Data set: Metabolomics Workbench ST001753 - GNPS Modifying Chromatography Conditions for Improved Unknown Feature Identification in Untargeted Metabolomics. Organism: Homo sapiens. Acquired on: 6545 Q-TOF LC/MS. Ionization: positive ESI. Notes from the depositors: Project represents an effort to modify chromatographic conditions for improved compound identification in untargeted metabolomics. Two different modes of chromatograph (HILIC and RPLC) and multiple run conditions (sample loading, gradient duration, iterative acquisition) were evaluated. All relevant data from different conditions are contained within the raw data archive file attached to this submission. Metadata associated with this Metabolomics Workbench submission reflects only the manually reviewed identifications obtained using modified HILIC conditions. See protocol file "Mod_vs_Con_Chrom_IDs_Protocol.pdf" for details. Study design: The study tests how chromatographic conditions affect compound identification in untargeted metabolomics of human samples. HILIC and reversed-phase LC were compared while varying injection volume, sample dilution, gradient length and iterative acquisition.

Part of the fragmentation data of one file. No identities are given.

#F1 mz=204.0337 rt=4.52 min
40.9612 ... 1184 / 57.0224 ... 549 / 60.0721 ... 1289 / 67.9697 ... 6958 / 72.0687 ... 964 / 84.0676 ... 2333 / 85.0165 ... 10000 / 112.9658 ... 1061 / 115.0375 ... 549 / 120.0674 ... 1653 / 121.0721 ... 750 / 130.0518 ... 1058 / 130.0677 ... 1082 / 131.0002 ... 956 / 144.0852 ... 1143 / 145.0328 ... 692 / 146.0430 ... 576 / 155.9948 ... 619 / 158.0118 ... 2351 / 158.0603 ... 651 / 160.0291 ... 723 / 186.0055 ... 587

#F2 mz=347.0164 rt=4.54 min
70.0518 ... 3821 / 112.0858 ... 2026 / 113.0934 ... 10000 / 126.9833 ... 2998 / 140.9918 ... 2192 / 142.0910 ... 2795 / 155.0146 ... 2803 / 170.0673 ... 3333 / 171.0408 ... 2666 / 174.9917 ... 1985 / 179.0643 ... 2343 / 187.0350 ... 4243 / 194.9995 ... 1942 / 197.0191 ... 6260 / 198.0230 ... 2487 / 215.0297 ... 6938 / 216.0978 ... 1908 / 241.0088 ... 3738 / 241.0285 ... 2654 / 259.0221 ... 7925 / 285.0023 ... 7974 / 303.0122 ... 8291

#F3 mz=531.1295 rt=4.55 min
162.0363 ... 2688 / 166.0696 ... 3486 / 190.0020 ... 6982 / 208.0135 ... 2988 / 234.0076 ... 2158 / 250.0204 ... 3169 / 264.0206 ... 3142 / 275.9756 ... 6270 / 277.9698 ... 3416 / 278.0154 ... 7705 / 292.0365 ... 2388 / 301.0709 ... 2322 / 306.0149 ... 5103 / 320.0341 ... 2010 / 321.9874 ... 1669 / 330.0124 ... 1987 / 342.9997 ... 3120 / 366.0342 ... 10000 / 366.9915 ... 1729 / 451.0922 ... 1730 / 453.1586 ... 2019 / 504.1885 ... 1824

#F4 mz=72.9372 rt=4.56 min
42.0247 ... 3445 / 54.0315 ... 794 / 55.0439 ... 7124 / 55.9235 ... 3970 / 56.0389 ... 7979 / 56.9537 ... 2632 / 57.0466 ... 10000 / 58.0507 ... 317

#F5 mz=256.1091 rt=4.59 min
60.0697 ... 491 / 77.0282 ... 895 / 85.0165 ... 10000 / 100.0605 ... 1012 / 103.0415 ... 779 / 110.0080 ... 487 / 113.0079 ... 334 / 120.0675 ... 2043 / 129.9530 ... 587 / 135.0537 ... 430 / 138.0737 ... 463 / 138.9416 ... 388 / 148.0592 ... 346 / 148.0945 ... 441 / 155.9562 ... 634 / 157.0424 ... 574 / 158.0428 ... 408 / 179.0137 ... 516 / 194.9490 ... 623 / 201.9785 ... 613 / 233.9633 ... 634

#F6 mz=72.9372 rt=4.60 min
42.0248 ... 4338 / 44.0400 ... 836 / 44.9868 ... 1788 / 45.0438 ... 1049 / 51.0118 ... 490 / 55.0439 ... 3367 / 55.9240 ... 1946 / 56.0407 ... 5171 / 57.0472 ... 10000 / 58.0505 ... 948

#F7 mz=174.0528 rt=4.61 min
56.9541 ... 4299 / 59.0630 ... 925 / 72.0681 ... 2859 / 77.0248 ... 927 / 82.0530 ... 3896 / 86.0828 ... 1837 / 86.9781 ... 2976 / 91.8895 ... 2051 / 103.0588 ... 895 / 113.9676 ... 1560 / 114.0414 ... 6743 / 126.0828 ... 1194 / 128.0351 ... 2423 / 128.0779 ... 2644 / 128.0950 ... 10000 / 128.1293 ... 1250 / 129.0877 ... 4387 / 146.0685 ... 6660 / 146.9946 ... 8027 / 159.0548 ... 836 / 171.9898 ... 3835

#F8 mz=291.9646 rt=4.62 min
44.0395 ... 1410 / 60.0326 ... 890 / 86.0178 ... 1030 / 86.0466 ... 1193 / 95.0722 ... 963 / 101.0456 ... 1364 / 114.0429 ... 4302 / 121.0156 ... 1575 / 132.0512 ... 10000 / 140.9081 ... 738 / 147.0293 ... 974 / 147.0450 ... 1129 / 160.0465 ... 4897 / 161.0630 ... 3376 / 173.9998 ... 778 / 174.1342 ... 1324 / 195.0580 ... 2734 / 204.9766 ... 1035 / 211.9931 ... 1792 / 246.0773 ... 1610 / 246.1133 ... 1550 / 264.1138 ... 924

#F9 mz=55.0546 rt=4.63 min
54.9280 ... 6353 / 54.9966 ... 10000 / 55.0242 ... 579

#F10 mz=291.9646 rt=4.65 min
61.0286 ... 882 / 67.9695 ... 832 / 70.0548 ... 1442 / 84.0683 ... 1694 / 86.0474 ... 2246 / 88.0265 ... 1549 / 128.0547 ... 1370 / 132.0524 ... 10000 / 133.0343 ... 1595 / 146.0286 ... 1638 / 147.0307 ... 1978 / 147.0473 ... 1780 / 160.0462 ... 9414 / 161.0636 ... 1541 / 172.0620 ... 840 / 189.9742 ... 1144 / 195.0565 ... 1528 / 200.0721 ... 1471 / 204.0871 ... 1263 / 211.9901 ... 838 / 246.0836 ... 1254 / 274.0751 ... 1255

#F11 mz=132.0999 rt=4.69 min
41.0302 ... 824 / 42.0254 ... 1910 / 44.0409 ... 3325 / 45.0248 ... 1139 / 51.0154 ... 303 / 56.0397 ... 1411 / 62.9718 ... 495 / 67.9243 ... 1320 / 68.0387 ... 302 / 69.0594 ... 353 / 74.0500 ... 369 / 77.0272 ... 1982 / 78.0311 ... 4297 / 86.0492 ... 648 / 86.0849 ... 1140 / 90.8918 ... 3560 / 103.0410 ... 965 / 104.0454 ... 10000 / 117.0452 ... 670

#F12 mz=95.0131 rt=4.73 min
41.0355 ... 3489 / 50.0093 ... 3645 / 51.0175 ... 5315 / 52.0230 ... 5958 / 52.9984 ... 10000 / 55.0122 ... 1343 / 55.0507 ... 7032 / 66.0289 ... 805 / 67.0144 ... 6100 / 67.0497 ... 1531 / 68.0436 ... 1422 / 77.0319 ... 1744 / 78.0353 ... 8092 / 93.0583 ... 500

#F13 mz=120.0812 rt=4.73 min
42.0302 ... 304 / 77.0339 ... 5332 / 91.0491 ... 1920 / 93.0645 ... 732 / 103.0490 ... 10000

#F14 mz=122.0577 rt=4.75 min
43.0342 ... 387 / 65.0343 ... 837 / 67.0505 ... 1138 / 77.0342 ... 3191 / 77.9666 ... 337 / 78.0379 ... 3572 / 79.0427 ... 1980 / 80.0438 ... 395 / 92.0432 ... 378 / 93.0577 ... 1134 / 93.9923 ... 945 / 94.0672 ... 2147 / 95.0396 ... 1411 / 103.0502 ... 374 / 104.0530 ... 1674 / 105.0565 ... 10000 / 107.0687 ... 2484 / 120.0733 ... 396

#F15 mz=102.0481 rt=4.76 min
43.0157 ... 1667 / 43.0509 ... 2950 / 44.0098 ... 1855 / 45.0136 ... 1168 / 46.0135 ... 781 / 50.0118 ... 2700 / 51.9363 ... 1298 / 52.0277 ... 2321 / 55.0135 ... 1325 / 55.0510 ... 4261 / 56.0466 ... 10000 / 57.0446 ... 1803 / 57.0619 ... 1122 / 58.0622 ... 1973 / 60.9460 ... 821 / 60.9844 ... 1553 / 68.9311 ... 1038 / 74.0114 ... 4259 / 76.0268 ... 9872 / 77.0343 ... 3258 / 82.0615 ... 1167 / 84.0754 ... 1099

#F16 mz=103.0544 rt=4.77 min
51.0199 ... 1904 / 77.0348 ... 10000

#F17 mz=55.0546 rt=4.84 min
53.0126 ... 10000

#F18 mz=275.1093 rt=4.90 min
58.0664 ... 3247 / 70.0629 ... 2056 / 84.0786 ... 2168 / 100.9310 ... 2749 / 116.0541 ... 1870 / 118.0611 ... 1913 / 122.0577 ... 1923 / 129.0229 ... 4746 / 130.9653 ... 2301 / 135.0047 ... 2322 / 153.0098 ... 3037 / 157.0165 ... 4907 / 171.9847 ... 2231 / 175.0136 ... 1777 / 175.1169 ... 1907 / 175.9978 ... 2554 / 183.0512 ... 1936 / 184.9856 ... 1820 / 185.9998 ... 2146 / 196.0308 ... 7764 / 199.0609 ... 1893 / 275.1098 ... 10000

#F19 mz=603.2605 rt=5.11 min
70.0663 ... 570 / 129.1012 ... 4207 / 220.1071 ... 549 / 226.1153 ... 2339 / 227.0693 ... 320 / 244.1271 ... 1521 / 245.1206 ... 622 / 287.0536 ... 516 / 287.1243 ... 344 / 325.1525 ... 442 / 355.1588 ... 1176 / 373.1709 ... 1104 / 398.0653 ... 555 / 405.0694 ... 317 / 423.0646 ... 862 / 453.2056 ... 881 / 457.2339 ... 339 / 532.2076 ... 452 / 545.7114 ... 545 / 575.2569 ... 525 / 586.2521 ... 813 / 603.2596 ... 10000

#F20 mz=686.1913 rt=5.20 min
166.0016 ... 1550 / 240.0512 ... 1177 / 278.0047 ... 871 / 298.0571 ... 5010 / 341.1181 ... 1738 / 342.0189 ... 736 / 342.8575 ... 630 / 347.0107 ... 2722 / 440.1616 ... 3711 / 458.2642 ... 2654 / 462.4583 ... 1078 / 470.1689 ... 10000 / 471.1568 ... 753 / 472.0601 ... 2271 / 482.1830 ... 677 / 512.1892 ... 8931 / 513.1973 ... 1761 / 513.7436 ... 1342 / 514.2626 ... 1683 / 545.1115 ... 2263 / 626.0596 ... 696 / 686.1854 ... 2311

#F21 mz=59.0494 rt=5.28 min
42.0351 ... 10000 / 42.0583 ... 315 / 43.0198 ... 7431 / 43.0364 ... 2272 / 57.0531 ... 8078

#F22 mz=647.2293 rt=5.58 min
188.0547 ... 1429 / 224.0716 ... 751 / 319.6779 ... 375 / 320.0969 ... 10000 / 321.0961 ... 973 / 328.0741 ... 376 / 350.1192 ... 3459 / 351.1201 ... 790 / 359.0451 ... 520 / 455.0538 ... 328 / 485.0811 ... 367 / 485.2129 ... 360

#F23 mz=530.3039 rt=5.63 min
87.0544 ... 544 / 115.0881 ... 630 / 151.0390 ... 744 / 166.0885 ... 352 / 270.1145 ... 530 / 271.1526 ... 370 / 276.1656 ... 285 / 286.0587 ... 639 / 293.0576 ... 315 / 293.1236 ... 914 / 311.9761 ... 352 / 321.1001 ... 701 / 362.9958 ... 338 / 381.0775 ... 465 / 382.1824 ... 605 / 394.2202 ... 485 / 399.2415 ... 381 / 458.2716 ... 360 / 501.2838 ... 1027 / 513.2706 ... 1117 / 514.2495 ... 662 / 530.3021 ... 10000

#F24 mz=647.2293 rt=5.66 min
116.0663 ... 506 / 129.1033 ... 1144 / 161.8006 ... 302 / 188.0550 ... 767 / 244.1297 ... 395 / 258.1059 ... 437 / 310.1253 ... 381 / 320.0967 ... 10000 / 321.0990 ... 447 / 350.1185 ... 3206 / 351.1133 ... 1080 / 351.2081 ... 385 / 423.0813 ... 316 / 471.1417 ... 749 / 489.2550 ... 438 / 489.9939 ... 1031 / 639.0432 ... 957

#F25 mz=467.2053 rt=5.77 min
120.0820 ... 692 / 125.0979 ... 530 / 129.0648 ... 468 / 130.0620 ... 384 / 130.0874 ... 403 / 131.0909 ... 620 / 140.0683 ... 10000 / 141.0635 ... 1116 / 147.1111 ... 1107 / 176.0295 ... 621 / 249.1435 ... 582 / 260.0770 ... 453 / 287.0976 ... 402 / 294.1768 ... 344 / 339.8967 ... 486 / 351.1967 ... 368 / 352.1961 ... 648 / 353.1998 ... 403 / 381.1715 ... 341 / 409.1971 ... 465 / 459.2041 ... 608 / 459.6937 ... 463

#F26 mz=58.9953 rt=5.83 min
41.0404 ... 578 / 41.1630 ... 162 / 42.0348 ... 2301 / 42.0426 ... 1143 / 42.0635 ... 103 / 43.0177 ... 522 / 43.0430 ... 997 / 56.9806 ... 913 / 57.0602 ... 211 / 58.9959 ... 10000

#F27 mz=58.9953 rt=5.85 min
41.0402 ... 913 / 41.0670 ... 53 / 42.0341 ... 496 / 43.0188 ... 1338 / 43.0428 ... 920 / 44.0253 ... 206 / 56.9797 ... 1361 / 58.9956 ... 10000

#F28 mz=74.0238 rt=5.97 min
41.0409 ... 2472 / 44.9812 ... 3047 / 44.9980 ... 3599 / 45.0577 ... 2001 / 46.0665 ... 10000 / 56.0501 ... 2472 / 57.0338 ... 839 / 57.0461 ... 1433

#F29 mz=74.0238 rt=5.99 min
41.0382 ... 3140 / 44.9979 ... 9229 / 46.0658 ... 8896 / 46.1529 ... 1688 / 51.0645 ... 526 / 56.0497 ... 2908 / 57.0349 ... 10000

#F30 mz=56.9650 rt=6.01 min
42.0346 ... 1316 / 43.0180 ... 418 / 56.9658 ... 10000

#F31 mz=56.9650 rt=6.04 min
41.0275 ... 345 / 42.0106 ... 385 / 42.0357 ... 1885 / 56.9656 ... 10000

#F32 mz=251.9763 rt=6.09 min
81.9611 ... 2150 / 83.9770 ... 1381 / 95.0488 ... 1174 / 109.0478 ... 845 / 113.9637 ... 2202 / 134.0615 ... 688 / 144.0123 ... 7969 / 146.9512 ... 563 / 149.9599 ... 511 / 152.0698 ... 555 / 160.0068 ... 7451 / 163.9794 ... 1554 / 172.0064 ... 2559 / 175.9772 ... 610 / 177.9945 ... 2595 / 179.0338 ... 685 / 188.0051 ... 1100 / 205.9887 ... 10000 / 206.1208 ... 609 / 208.0052 ... 939 / 224.0003 ... 986 / 231.0169 ... 802

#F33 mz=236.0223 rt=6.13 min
60.9908 ... 685 / 70.0666 ... 1498 / 81.0428 ... 1685 / 84.0830 ... 1216 / 84.9606 ... 10000 / 88.0318 ... 937 / 110.9739 ... 1709 / 120.0786 ... 1106 / 123.0542 ... 652 / 134.0593 ... 3093 / 150.1038 ... 947 / 172.0041 ... 701 / 175.9534 ... 941 / 175.9838 ... 909 / 176.0944 ... 1638 / 179.9476 ... 1237 / 190.0155 ... 3530 / 190.0374 ... 2155 / 190.1151 ... 1077 / 191.0679 ... 617 / 193.0547 ... 1853 / 218.0074 ... 1084

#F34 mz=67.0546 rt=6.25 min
40.0178 ... 5483 / 40.9692 ... 2773 / 40.9821 ... 436 / 41.0392 ... 10000 / 51.0219 ... 627 / 67.0543 ... 1625

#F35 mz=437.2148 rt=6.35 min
58.0665 ... 2330 / 130.0642 ... 1617 / 140.0819 ... 1533 / 144.0793 ... 1429 / 156.0793 ... 2096 / 157.0612 ... 3643 / 173.0721 ... 1528 / 175.1191 ... 2776 / 183.0915 ... 2335 / 235.1081 ... 1918 / 237.1303 ... 3586 / 265.1151 ... 2395 / 276.1263 ... 3225 / 284.1416 ... 1656 / 300.1364 ... 4846 / 305.1613 ... 3276 / 322.1861 ... 10000 / 374.0463 ... 1764 / 387.2361 ... 2103 / 392.1913 ... 2108 / 419.1549 ... 1541 / 437.2141 ... 3337

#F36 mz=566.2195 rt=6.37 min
110.0715 ... 3271 / 187.1066 ... 881 / 253.0927 ... 775 / 317.1183 ... 681 / 334.1500 ... 1212 / 335.1401 ... 832 / 352.1628 ... 3213 / 353.1594 ... 1888 / 381.1487 ... 1025 / 411.2008 ... 2104 / 434.2109 ... 1401 / 479.1842 ... 1006 / 480.2147 ... 2405 / 486.3486 ... 675 / 492.2251 ... 797 / 499.7111 ... 728 / 510.2315 ... 1195 / 514.1469 ... 1037 / 539.2582 ... 2147 / 548.2036 ... 773 / 549.2365 ... 1500 / 566.2155 ... 10000

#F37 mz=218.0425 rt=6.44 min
42.0340 ... 3389 / 55.0030 ... 3071 / 55.0562 ... 3723 / 72.0824 ... 1016 / 84.0830 ... 1188 / 85.0292 ... 3909 / 93.9957 ... 2605 / 97.9673 ... 2189 / 112.1137 ... 787 / 113.0571 ... 567 / 115.9826 ... 1543 / 122.0267 ... 3269 / 132.9746 ... 4526 / 144.0498 ... 5811 / 158.0690 ... 1980 / 172.0388 ... 10000 / 176.9808 ... 812 / 200.0658 ... 4099 / 200.1299 ... 5371

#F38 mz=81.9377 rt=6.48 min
40.9886 ... 1965 / 41.0403 ... 321 / 54.0358 ... 3541 / 55.0429 ... 2886 / 65.0401 ... 1604 / 67.0420 ... 10000 / 79.0533 ... 1438 / 80.0450 ... 388

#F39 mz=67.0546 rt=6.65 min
40.0181 ... 10000 / 41.0402 ... 9731 / 49.9456 ... 4817 / 49.9866 ... 567 / 50.1000 ... 1263

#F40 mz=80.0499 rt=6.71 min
51.0245 ... 414 / 52.0196 ... 2661 / 53.0396 ... 7407 / 80.0498 ... 10000

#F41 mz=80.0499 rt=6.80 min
53.0394 ... 5513 / 56.0248 ... 755 / 62.9598 ... 1785 / 80.0511 ... 10000

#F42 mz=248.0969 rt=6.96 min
69.0714 ... 4084 / 73.0836 ... 1315 / 74.0219 ... 5825 / 83.0472 ... 3098 / 101.0404 ... 2600 / 106.0663 ... 10000 / 107.0459 ... 1316 / 110.0711 ... 2156 / 115.0487 ... 6230 / 131.0561 ... 781 / 132.0828 ... 451 / 133.0675 ... 781 / 133.9685 ... 4988 / 144.0058 ... 3989 / 146.0569 ... 566 / 188.0729 ... 3887 / 230.1430 ... 923 / 248.0998 ... 2450

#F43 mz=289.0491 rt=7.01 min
77.0217 ... 425 / 84.9590 ... 1133 / 111.0812 ... 595 / 114.0258 ... 546 / 114.0722 ... 1541 / 138.0570 ... 1174 / 145.0837 ... 643 / 146.0419 ... 764 / 156.0111 ... 4297 / 170.0258 ... 966 / 190.8670 ... 456 / 197.0348 ... 2598 / 198.0352 ... 398 / 198.0794 ... 807 / 199.0541 ... 7500 / 200.0545 ... 1711 / 213.8525 ... 491 / 225.0344 ... 1024 / 226.0173 ... 481 / 243.0417 ... 10000 / 244.0503 ... 1000 / 257.1004 ... 661

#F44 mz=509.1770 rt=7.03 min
70.0642 ... 840 / 100.1109 ... 791 / 118.0634 ... 1010 / 128.0533 ... 614 / 129.0540 ... 6084 / 132.0818 ... 775 / 132.1012 ... 1267 / 146.0581 ... 903 / 188.0684 ... 10000 / 190.1252 ... 495 / 205.0949 ... 8237 / 206.1012 ... 404 / 240.1372 ... 575 / 241.1392 ... 506 / 305.0266 ... 816 / 305.0828 ... 447 / 305.1528 ... 342 / 351.0699 ... 763 / 357.0690 ... 673 / 366.9438 ... 424 / 378.1331 ... 547 / 438.1925 ... 706

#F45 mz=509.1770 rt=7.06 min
111.0515 ... 333 / 116.0467 ... 576 / 129.0543 ... 5347 / 130.0654 ... 349 / 131.0337 ... 1191 / 132.1000 ... 1619 / 146.0574 ... 1159 / 159.0932 ... 347 / 173.0018 ... 869 / 173.0511 ... 558 / 188.0691 ... 10000 / 189.0685 ... 883 / 189.1229 ... 591 / 190.1242 ... 659 / 205.0955 ... 3330 / 300.0653 ... 661 / 305.0864 ... 1077 / 395.1870 ... 364 / 437.2140 ... 356 / 438.2136 ... 445 / 493.0558 ... 358

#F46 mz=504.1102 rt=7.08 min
123.0802 ... 975 / 128.1058 ... 469 / 188.0677 ... 684 / 189.0699 ... 661 / 210.0246 ... 1208 / 227.0461 ... 478 / 253.1169 ... 481 / 282.0709 ... 631 / 316.1062 ... 915 / 327.0224 ... 615 / 329.0445 ... 10000 / 330.0447 ... 720 / 342.9679 ... 503 / 351.1670 ... 1043 / 368.1117 ... 692 / 397.0788 ... 555 / 414.0753 ... 729 / 414.1111 ... 632 / 440.2523 ... 676 / 458.1007 ... 3591 / 459.1053 ... 494 / 476.5445 ... 536

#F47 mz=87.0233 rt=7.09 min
40.9693 ... 1274 / 43.0317 ... 5366 / 43.0531 ... 3020 / 44.0502 ... 4161 / 44.0574 ... 4206 / 57.0575 ... 1062 / 57.9859 ... 1228 / 58.9939 ... 811 / 61.0070 ... 5166 / 61.0229 ... 694 / 70.9417 ... 3305 / 70.9968 ... 2317 / 72.0029 ... 681 / 87.0227 ... 10000

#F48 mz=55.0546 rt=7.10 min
41.0261 ... 10000

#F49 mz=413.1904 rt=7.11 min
146.0558 ... 922 / 188.0694 ... 10000 / 189.0693 ... 620 / 190.0722 ... 1005 / 205.0959 ... 2922 / 209.0866 ... 585 / 244.1624 ... 317 / 259.1292 ... 611 / 293.0997 ... 315 / 294.1683 ... 382 / 368.2578 ... 370 / 396.2008 ... 313

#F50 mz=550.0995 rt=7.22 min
113.1083 ... 441 / 130.0277 ... 318 / 132.0804 ... 452 / 146.0599 ... 442 / 187.0509 ... 640 / 188.0690 ... 7812 / 189.0717 ... 1682 / 199.0141 ... 472 / 205.0959 ... 10000 / 206.0951 ... 811 / 258.0257 ... 1582 / 302.0180 ... 1930 / 319.0554 ... 439 / 346.0092 ... 557 / 346.1544 ... 571 / 347.0137 ... 1398 / 403.0447 ... 422 / 434.1492 ... 428 / 437.1625 ... 403 / 497.2629 ... 417 / 511.8157 ... 453 / 541.2537 ... 521

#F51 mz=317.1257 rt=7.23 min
58.0637 ... 535 / 84.9598 ... 3506 / 113.0551 ... 689 / 113.9628 ... 511 / 134.0683 ... 685 / 143.0000 ... 8999 / 143.0637 ... 536 / 146.0249 ... 771 / 155.0383 ... 567 / 169.0774 ... 989 / 174.0010 ... 762 / 180.8650 ... 1174 / 183.0301 ... 1659 / 188.0150 ... 10000 / 201.0421 ... 4041 / 201.1209 ... 526 / 214.0140 ... 573 / 215.0238 ... 3591 / 225.9666 ... 637 / 259.0125 ... 3528 / 271.0844 ... 770 / 271.1151 ... 1515

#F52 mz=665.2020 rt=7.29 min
205.0962 ... 548 / 227.0798 ... 890 / 257.0168 ... 823 / 275.1686 ... 977 / 332.0422 ... 1237 / 333.0385 ... 1196 / 372.1064 ... 1046 / 388.0648 ... 1216 / 400.0987 ... 1219 / 415.1211 ... 781 / 416.0863 ... 688 / 422.1837 ... 834 / 444.0885 ... 809 / 461.1083 ... 10000 / 461.2855 ... 609 / 462.1051 ... 2479 / 463.1056 ... 1067 / 486.1502 ... 842 / 499.9781 ... 535 / 514.0560 ... 589 / 538.2720 ... 589 / 610.3182 ... 650

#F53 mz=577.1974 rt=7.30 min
129.1005 ... 1227 / 164.0134 ... 1454 / 188.0695 ... 2140 / 205.0949 ... 2169 / 240.1291 ... 742 / 243.0444 ... 2430 / 291.0463 ... 667 / 314.1776 ... 634 / 316.0609 ... 502 / 321.1042 ... 671 / 348.0159 ... 559 / 373.1032 ... 636 / 373.2065 ... 793 / 402.1031 ... 778 / 430.1076 ... 1899 / 433.1425 ... 660 / 447.1313 ... 10000 / 448.1381 ... 551 / 475.1040 ... 878 / 516.0270 ... 630 / 519.0352 ... 550 / 542.1022 ... 649

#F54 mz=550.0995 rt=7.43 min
91.0525 ... 608 / 112.0987 ... 700 / 140.0654 ... 589 / 146.0589 ... 1329 / 172.0289 ... 609 / 188.0693 ... 10000 / 189.0741 ... 1316 / 205.0956 ... 5479 / 206.0987 ... 1610 / 243.0415 ... 1100 / 244.0869 ... 676 / 252.2664 ... 582 / 258.0283 ... 1103 / 302.0165 ... 1080 / 303.0260 ... 560 / 346.0062 ... 2043 / 346.0642 ... 910 / 347.0269 ... 1754 / 400.9435 ... 704 / 402.1382 ... 530 / 414.1500 ... 569 / 428.2276 ... 773

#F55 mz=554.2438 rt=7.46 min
129.0667 ... 856 / 206.0955 ... 1158 / 212.1375 ... 1724 / 218.0112 ... 1375 / 269.1056 ... 1232 / 336.1566 ... 1781 / 351.0219 ... 1428 / 377.1381 ... 1052 / 381.1290 ... 1215 / 398.1407 ... 4102 / 406.6680 ... 1331 / 422.2056 ... 2351 / 440.2019 ... 878 / 466.2391 ... 2294 / 473.1627 ... 880 / 478.1692 ... 910 / 494.2097 ... 882 / 495.1989 ... 824 / 536.2351 ... 5225 / 537.2139 ... 2242 / 537.2326 ... 2195 / 554.2415 ... 10000

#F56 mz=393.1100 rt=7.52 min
56.0504 ... 688 / 86.0948 ... 832 / 96.0870 ... 771 / 129.0531 ... 1450 / 130.0582 ... 1171 / 130.9776 ... 6157 / 136.0770 ... 585 / 187.0039 ... 1062 / 188.0671 ... 1870 / 189.0194 ... 10000 / 190.0196 ... 584 / 215.0224 ... 1898 / 217.0646 ... 602 / 218.0709 ... 639 / 235.1037 ... 528 / 245.0941 ... 751 / 259.0155 ... 931 / 262.0345 ... 1537 / 263.0073 ... 922 / 311.1591 ... 710 / 320.9847 ... 644 / 393.1093 ... 2413

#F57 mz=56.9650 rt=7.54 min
41.0263 ... 303 / 41.0394 ... 401 / 42.0346 ... 759 / 56.9651 ... 10000

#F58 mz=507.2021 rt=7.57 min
116.0696 ... 576 / 121.0876 ... 379 / 146.0574 ... 453 / 156.0799 ... 471 / 175.0338 ... 4177 / 191.0083 ... 420 / 237.1023 ... 550 / 238.1560 ... 450 / 239.0989 ... 1588 / 243.0433 ... 1066 / 257.0402 ... 538 / 273.0370 ... 394 / 277.1117 ... 1312 / 303.1125 ... 898 / 326.0972 ... 374 / 331.0955 ... 529 / 359.0715 ... 532 / 363.1446 ... 500 / 377.1363 ... 10000 / 378.1349 ... 1622 / 404.6884 ... 667 / 465.2456 ... 545

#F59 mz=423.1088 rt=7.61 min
103.0594 ... 405 / 156.0107 ... 520 / 170.0278 ... 400 / 191.0787 ... 307 / 199.0553 ... 1206 / 235.0103 ... 553 / 243.0423 ... 10000 / 244.0470 ... 493 / 247.0631 ... 363 / 378.0808 ... 398 / 385.0911 ... 557 / 405.0986 ... 1503 / 406.1021 ... 623

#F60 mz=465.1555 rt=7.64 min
137.1309 ... 1522 / 140.0694 ... 1078 / 172.0713 ... 2020 / 181.0674 ... 923 / 188.0278 ... 812 / 205.0470 ... 1152 / 217.0266 ... 748 / 221.0621 ... 3557 / 223.0387 ... 2954 / 227.0569 ... 694 / 241.0502 ... 3181 / 260.0211 ... 744 / 261.0158 ... 995 / 285.0731 ... 1351 / 289.0827 ... 1155 / 291.1019 ... 10000 / 296.0677 ... 819 / 307.0968 ... 7939 / 308.0888 ... 721 / 335.0896 ... 2107 / 337.0179 ... 1105 / 377.0797 ... 706

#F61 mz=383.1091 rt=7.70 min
86.0978 ... 643 / 102.0546 ... 355 / 110.0706 ... 645 / 138.0649 ... 4114 / 140.0717 ... 396 / 164.8717 ... 394 / 166.0478 ... 486 / 175.1459 ... 393 / 176.1234 ... 511 / 196.9277 ... 494 / 201.9965 ... 397 / 202.0449 ... 602 / 203.0498 ... 1879 / 204.0626 ... 337 / 206.0676 ... 337 / 234.0596 ... 932 / 235.1480 ... 395 / 252.0708 ... 8467 / 292.6794 ... 387 / 310.0995 ... 378 / 340.0982 ... 420 / 383.1041 ... 10000

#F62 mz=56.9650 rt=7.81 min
42.0345 ... 2043 / 56.9650 ... 10000

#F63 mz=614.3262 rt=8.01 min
136.0559 ... 554 / 170.0816 ... 710 / 175.1192 ... 1179 / 196.0531 ... 535 / 229.0024 ... 599 / 261.1426 ... 482 / 261.9967 ... 598 / 284.1180 ... 642 / 292.9786 ... 704 / 325.1104 ... 667 / 326.1642 ... 511 / 332.9897 ... 577 / 339.1875 ... 607 / 341.1415 ... 1080 / 388.2194 ... 533 / 406.0666 ... 754 / 426.9939 ... 624 / 438.0961 ... 677 / 463.1016 ... 804 / 468.7416 ... 542 / 546.9651 ... 510 / 614.3215 ... 10000
